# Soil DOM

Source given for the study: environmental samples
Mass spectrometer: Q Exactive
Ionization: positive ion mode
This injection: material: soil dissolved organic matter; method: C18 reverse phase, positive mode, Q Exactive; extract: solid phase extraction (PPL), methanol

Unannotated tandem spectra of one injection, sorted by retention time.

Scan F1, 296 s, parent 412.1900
strong (>30%): 395.1753 395.1228 377.1599 377.1152 359.1480 359.1106 349.1620 349.1291 331.1526 313.1414 271.1309
medium (5-30%): 341.1375 331.1156 317.1003 299.1265 285.1470 271.0952 167.0695

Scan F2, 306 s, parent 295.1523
strong (>30%): 295.1500 277.1423 277.1055 263.0544 249.1485 235.1318 235.0948 235.0591 231.1368 231.1009 217.1212 217.0851 217.0489 203.1054 189.0901 175.0747 163.1109 161.0960

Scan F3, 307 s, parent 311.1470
strong (>30%): 311.1441 293.1378 279.1193 275.1262 261.1103 247.1320 233.1163 233.0806 219.1008 215.1060 205.1214 205.0849 191.1060 191.0693 187.1111 179.0697 177.0901 173.0956

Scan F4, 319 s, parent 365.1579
strong (>30%): 347.1856 347.1481 347.1101 329.1735 329.1366 319.1516 305.1361 305.1011 301.1417 287.1263 269.1154 263.1157 259.1318 241.1213 227.1060 123.0799 119.0850 107.0852

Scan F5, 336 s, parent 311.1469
strong (>30%): 311.1452 293.1730 293.1360 275.1263 265.1426 261.1110 251.1267 247.1329 233.1162 233.0802 219.1002 215.1059 205.1220 191.1061 187.1109 173.0951 159.1162 145.1007

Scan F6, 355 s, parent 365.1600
strong (>30%): 365.1552 347.1810 347.1457
medium (5-30%): 329.1719 329.1358 319.1520 305.1367 301.1416 287.1260 283.1680 269.1161 259.1312 241.1214 227.1054 189.0903 173.0955 165.0905 147.0798

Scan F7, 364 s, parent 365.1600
strong (>30%): 365.1551 347.1833 347.1472 333.1304 241.1219
medium (5-30%): 329.1739 319.1529 305.1360 301.1782 301.1416 287.1258 269.1156 259.1313 255.1366 227.1055 217.1221 213.1261 165.0900

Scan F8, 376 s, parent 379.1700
strong (>30%): 379.1719 361.1627 315.1569 301.1422 255.1383
medium (5-30%): 361.2014 347.1472 343.1533 333.1683 319.1522 301.1068 287.1266 273.1484 241.1214 227.1059 203.1060 161.0958 123.0798

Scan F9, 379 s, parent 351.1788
strong (>30%): 333.2049 333.1679 333.1312 319.1501 315.1941 315.1574 287.1625 273.1467 273.1105 259.1321 255.1367 245.1520 245.1171 231.1367 145.1007 109.0641 107.0848 99.0437

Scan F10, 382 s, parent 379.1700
strong (>30%): 379.1726 361.1987 361.1631 329.1728 315.1575 301.1779 301.1418 283.1675 237.1090 153.0904 125.0955 81.0697
medium (5-30%): 347.1472 255.1362 199.1110 191.1058 119.0851 109.1008

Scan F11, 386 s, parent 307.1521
strong (>30%): 307.1504 289.1417 275.0903 247.1315 229.1218 215.0698
medium (5-30%): 289.1783 289.1049 261.1465 247.0952 247.0574 243.0640 231.0642 229.0859 215.1059 201.1265 187.1110 173.0948

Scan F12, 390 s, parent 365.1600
strong (>30%): 365.1561 347.1867 347.1474 329.1734 329.1359 319.1523 315.1208 287.1262 273.1468 241.1213 199.1107 173.0957 135.0797 107.0850
medium (5-30%): 301.1783 269.1523 213.1266 149.0953

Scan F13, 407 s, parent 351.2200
strong (>30%): 351.2155 333.2006 333.1676 319.1500 315.1939 301.1419 291.1932 273.1811 273.1467 259.1318 255.1363 179.0696 175.1105 159.1167 157.1002 135.0797 123.0798 107.0852

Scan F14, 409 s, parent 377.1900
strong (>30%): 377.1918 359.1844
medium (5-30%): 359.1463 345.1683 345.0962 341.1739 331.1539 317.1371 313.1422 299.1624 299.1258 271.1316 257.1517 229.1210 215.1066 173.0954 123.0796 109.0641

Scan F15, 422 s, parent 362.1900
strong (>30%): 345.1684 327.1572
medium (5-30%): 299.1619 257.1531 239.1428
weak (<5%): 327.1274 317.1730 309.1461 281.1523

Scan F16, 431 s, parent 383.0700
strong (>30%): 383.0737 289.1319
medium (5-30%): 303.1474
weak (<5%): 288.1238 287.1184

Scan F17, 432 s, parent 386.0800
strong (>30%): 386.0750 290.1352
medium (5-30%): 304.1508 289.1284
weak (<5%): 351.1790 333.2045 333.1677 323.1840 319.1528 319.1159 301.1416 291.1576 291.1212 273.1493 259.1304 245.1160 231.1370 107.0850

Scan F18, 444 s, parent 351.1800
strong (>30%): 351.1765 333.2057 333.1675 319.1516 315.1937 315.1574 305.1731 301.1419 273.1469 273.1108 259.0951 255.1373 231.1367 217.1214 161.0953 109.0642 107.0852 95.0851

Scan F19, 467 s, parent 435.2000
strong (>30%): 418.2331 385.1619 357.1693 203.1062 169.0994 165.0907 161.0954 145.1013 135.0805 133.1006 123.0801 121.1009 119.0849 109.1007 109.0641 107.0850 95.0852 81.0698

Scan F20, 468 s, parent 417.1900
strong (>30%): 399.2171 399.1747 385.1637 381.2060 339.1938 339.1580 293.1508 275.0536 225.1259 199.1116 189.0898 163.0746 159.1168 149.0957 135.0798 133.1006 123.0805 95.0852

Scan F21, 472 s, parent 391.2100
strong (>30%): 391.2137 373.2000 359.1836 341.1737 313.1779 149.0227
medium (5-30%): 345.2030 323.1615 299.1621 299.1255 271.1671 229.1217 215.1057 185.0955 171.1164 159.1158 121.1005 115.0749

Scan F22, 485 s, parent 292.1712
strong (>30%): 156.1377
medium (5-30%): 292.1724 100.0752

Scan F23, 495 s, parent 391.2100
strong (>30%): 391.2123 149.0228
medium (5-30%): 373.2387 373.1984 373.1587 359.1837 359.1470 355.1893 341.1736 327.1938 313.1782 295.1665 239.1422 215.1054 207.1004 145.1006 123.0798 95.0851

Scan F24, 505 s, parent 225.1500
strong (>30%): 225.1481 100.1116
medium (5-30%): 143.1172 83.0852

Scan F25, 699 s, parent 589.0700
strong (>30%): 131.0486
medium (5-30%): 557.0475 427.0056 276.9026 150.1032 103.0538
weak (<5%): 452.9872 121.0644

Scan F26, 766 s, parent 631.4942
strong (>30%): 586.4361 530.3734 474.3112 418.2487
medium (5-30%): 362.1864 306.1234
weak (<5%): 282.1602

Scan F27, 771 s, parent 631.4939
strong (>30%): 586.4354 530.3739 474.3110 418.2488
medium (5-30%): 362.1860 306.1235
weak (<5%): 91.0539

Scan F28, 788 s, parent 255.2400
strong (>30%): 255.2420 130.1585
medium (5-30%): 156.1378
weak (<5%): 83.0853
